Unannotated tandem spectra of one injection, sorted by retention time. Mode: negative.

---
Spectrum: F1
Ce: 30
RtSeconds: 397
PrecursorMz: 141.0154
mz_array: [72.061, 78.067, 80.070, 101.943, 103.099, 119.995, 134.021, 134.837]
intensity_array: [68, 92, 84, 100, 85, 78, 80, 79]

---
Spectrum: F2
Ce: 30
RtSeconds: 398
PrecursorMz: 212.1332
mz_array: [92.049, 134.027, 136.042, 141.000, 146.096, 148.112, 156.010]
intensity_array: [34, 7, 24, 32, 52, 100, 21]

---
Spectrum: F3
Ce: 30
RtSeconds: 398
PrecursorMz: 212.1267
mz_array: [92.049, 134.027, 136.042, 141.000, 146.096, 148.112, 156.011]
intensity_array: [37, 6, 19, 34, 49, 100, 23]

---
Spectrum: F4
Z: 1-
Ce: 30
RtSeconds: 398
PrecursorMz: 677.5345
mz_array: [202.920, 523.555, 612.929, 636.432]
intensity_array: [83, 77, 100, 81]

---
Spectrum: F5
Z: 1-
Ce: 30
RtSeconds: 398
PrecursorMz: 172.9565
mz_array: [154.946, 172.956]
intensity_array: [100, 19]

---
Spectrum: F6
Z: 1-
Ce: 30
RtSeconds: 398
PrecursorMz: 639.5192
mz_array: [117.096, 126.355, 128.313, 198.187, 201.369, 210.936, 335.603]
intensity_array: [43, 51, 44, 46, 100, 52, 54]

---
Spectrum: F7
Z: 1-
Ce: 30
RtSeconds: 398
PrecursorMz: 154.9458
mz_array: [71.872, 72.991, 77.817, 82.078, 116.253, 154.946]
intensity_array: [1, 2, 1, 1, 1, 100]

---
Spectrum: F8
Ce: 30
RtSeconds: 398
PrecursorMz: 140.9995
mz_array: [85.396, 123.174, 129.528]
intensity_array: [100, 86, 93]

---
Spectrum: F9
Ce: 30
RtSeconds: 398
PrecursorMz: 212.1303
mz_array: [92.049, 134.027, 136.042, 141.000, 146.096, 148.112, 156.011]
intensity_array: [31, 6, 24, 36, 48, 100, 20]

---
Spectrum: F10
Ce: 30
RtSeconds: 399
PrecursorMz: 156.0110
mz_array: [78.972, 79.980, 92.049, 156.011]
intensity_array: [3, 3, 47, 100]

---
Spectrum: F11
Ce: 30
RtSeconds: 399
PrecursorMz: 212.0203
mz_array: [92.049, 134.026, 136.042, 141.000, 146.096, 148.112, 156.011, 198.158]
intensity_array: [35, 6, 23, 33, 53, 100, 22, 6]

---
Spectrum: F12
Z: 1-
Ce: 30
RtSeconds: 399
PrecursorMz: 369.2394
mz_array: [76.558, 79.612, 147.423, 203.100]
intensity_array: [76, 89, 100, 89]

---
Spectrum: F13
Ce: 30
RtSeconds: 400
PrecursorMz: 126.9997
mz_array: [77.316]
intensity_array: [100]

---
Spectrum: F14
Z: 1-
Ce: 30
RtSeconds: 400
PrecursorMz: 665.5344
mz_array: [110.132, 112.993, 178.138, 304.204, 475.371]
intensity_array: [42, 56, 45, 100, 52]

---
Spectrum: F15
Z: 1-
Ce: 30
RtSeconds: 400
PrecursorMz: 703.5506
mz_array: [139.053, 148.808, 156.992, 203.109, 435.073, 558.330]
intensity_array: [95, 88, 89, 99, 100, 94]

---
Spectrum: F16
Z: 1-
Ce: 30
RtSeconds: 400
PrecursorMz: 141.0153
mz_array: [84.074, 122.435]
intensity_array: [100, 89]

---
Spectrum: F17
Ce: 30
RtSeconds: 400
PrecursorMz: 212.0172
mz_array: [92.049, 134.026, 136.042, 141.000, 146.096, 148.112, 156.011]
intensity_array: [27, 6, 21, 34, 44, 100, 20]

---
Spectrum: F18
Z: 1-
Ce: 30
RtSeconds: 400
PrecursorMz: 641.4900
mz_array: [189.213, 263.053, 304.209, 311.994, 371.022, 447.882]
intensity_array: [23, 20, 100, 24, 24, 25]

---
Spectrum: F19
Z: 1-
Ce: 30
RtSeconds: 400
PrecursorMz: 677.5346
mz_array: [75.225, 107.691, 188.578, 189.818, 236.688, 442.322]
intensity_array: [83, 100, 87, 84, 92, 89]

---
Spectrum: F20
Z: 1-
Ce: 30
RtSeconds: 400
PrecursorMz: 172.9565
mz_array: [76.968, 154.946, 172.956]
intensity_array: [2, 100, 21]

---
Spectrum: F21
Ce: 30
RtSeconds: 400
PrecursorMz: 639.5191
mz_array: [82.731, 110.739, 117.692, 127.718, 153.355, 201.250, 201.269, 216.522, 418.654, 551.025]
intensity_array: [30, 32, 31, 31, 36, 48, 100, 30, 37, 36]

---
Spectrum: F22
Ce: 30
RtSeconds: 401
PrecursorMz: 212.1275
mz_array: [92.049, 134.026, 136.042, 141.000, 146.096, 148.112, 156.011]
intensity_array: [30, 5, 24, 36, 43, 100, 18]

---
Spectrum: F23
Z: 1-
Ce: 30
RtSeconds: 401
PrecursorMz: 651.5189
mz_array: [72.779, 81.031, 81.439, 194.032, 272.634, 641.160]
intensity_array: [78, 80, 75, 83, 85, 100]

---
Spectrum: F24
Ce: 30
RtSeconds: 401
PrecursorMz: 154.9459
mz_array: [72.991, 136.888, 154.946]
intensity_array: [6, 1, 100]

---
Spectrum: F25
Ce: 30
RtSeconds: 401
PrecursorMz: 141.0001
mz_array: [85.167, 98.954, 128.173]
intensity_array: [86, 100, 72]

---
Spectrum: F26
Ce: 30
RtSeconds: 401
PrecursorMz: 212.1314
mz_array: [92.049, 134.026, 136.042, 141.000, 146.096, 148.112, 156.011]
intensity_array: [30, 5, 27, 39, 47, 100, 23]

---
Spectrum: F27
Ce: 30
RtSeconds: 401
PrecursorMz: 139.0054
mz_array: [82.527, 96.958, 108.922, 139.006]
intensity_array: [3, 100, 3, 25]

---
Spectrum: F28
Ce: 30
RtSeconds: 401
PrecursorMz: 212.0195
mz_array: [92.049, 136.042, 141.000, 146.096, 148.112, 156.011]
intensity_array: [27, 22, 34, 50, 100, 20]

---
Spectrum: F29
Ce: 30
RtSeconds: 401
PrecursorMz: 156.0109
mz_array: [78.972, 79.980, 92.049, 156.011]
intensity_array: [3, 3, 43, 100]

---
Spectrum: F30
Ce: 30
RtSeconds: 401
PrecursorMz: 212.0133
mz_array: [92.049, 134.027, 136.042, 141.000, 146.096, 148.112, 156.011]
intensity_array: [30, 5, 22, 35, 49, 100, 23]

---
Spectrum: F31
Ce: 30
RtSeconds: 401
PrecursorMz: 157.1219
mz_array: [75.007, 86.104, 89.023, 92.050, 93.053, 93.909, 96.975, 98.938, 113.925, 134.939, 157.122]
intensity_array: [3, 2, 2, 2, 10, 2, 3, 12, 61, 3, 100]

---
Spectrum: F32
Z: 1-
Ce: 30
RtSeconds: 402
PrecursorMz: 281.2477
mz_array: [239.921, 281.248]
intensity_array: [1, 100]

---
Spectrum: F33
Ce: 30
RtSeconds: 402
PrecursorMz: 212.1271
mz_array: [92.049, 136.042, 141.000, 146.096, 148.112, 156.011, 212.124]
intensity_array: [34, 24, 35, 56, 100, 23, 9]

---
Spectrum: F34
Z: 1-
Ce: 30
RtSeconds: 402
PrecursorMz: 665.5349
mz_array: [78.009, 81.047, 89.066, 269.032]
intensity_array: [86, 85, 88, 100]

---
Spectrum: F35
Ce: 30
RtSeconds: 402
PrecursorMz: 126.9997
mz_array: [73.617, 73.716, 74.337]
intensity_array: [85, 93, 100]

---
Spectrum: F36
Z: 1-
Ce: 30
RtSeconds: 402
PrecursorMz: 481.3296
mz_array: [80.495, 105.708, 214.684, 295.705]
intensity_array: [88, 100, 90, 100]

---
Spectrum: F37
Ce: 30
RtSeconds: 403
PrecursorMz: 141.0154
mz_array: [70.650, 88.127, 98.954]
intensity_array: [100, 96, 91]

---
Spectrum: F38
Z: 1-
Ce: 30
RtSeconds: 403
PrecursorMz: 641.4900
mz_array: [72.906, 79.036, 331.946, 363.312, 422.184]
intensity_array: [87, 85, 91, 81, 100]

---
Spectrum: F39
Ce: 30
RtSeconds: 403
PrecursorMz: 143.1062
mz_array: [85.015, 125.538, 143.106]
intensity_array: [49, 44, 100]

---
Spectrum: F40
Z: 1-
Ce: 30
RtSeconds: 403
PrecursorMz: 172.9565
mz_array: [154.946, 172.956]
intensity_array: [100, 19]

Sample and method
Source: Homo sapiens
Instrument: Thermo Q Exactive Plus Orbitrap
Preparation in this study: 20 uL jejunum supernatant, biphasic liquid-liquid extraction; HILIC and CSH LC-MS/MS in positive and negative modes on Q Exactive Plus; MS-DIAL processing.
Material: jejunum lumen supernatant
Time: time point 8
Method: CSH, negative mode
Run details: factor: Time point 8
Study: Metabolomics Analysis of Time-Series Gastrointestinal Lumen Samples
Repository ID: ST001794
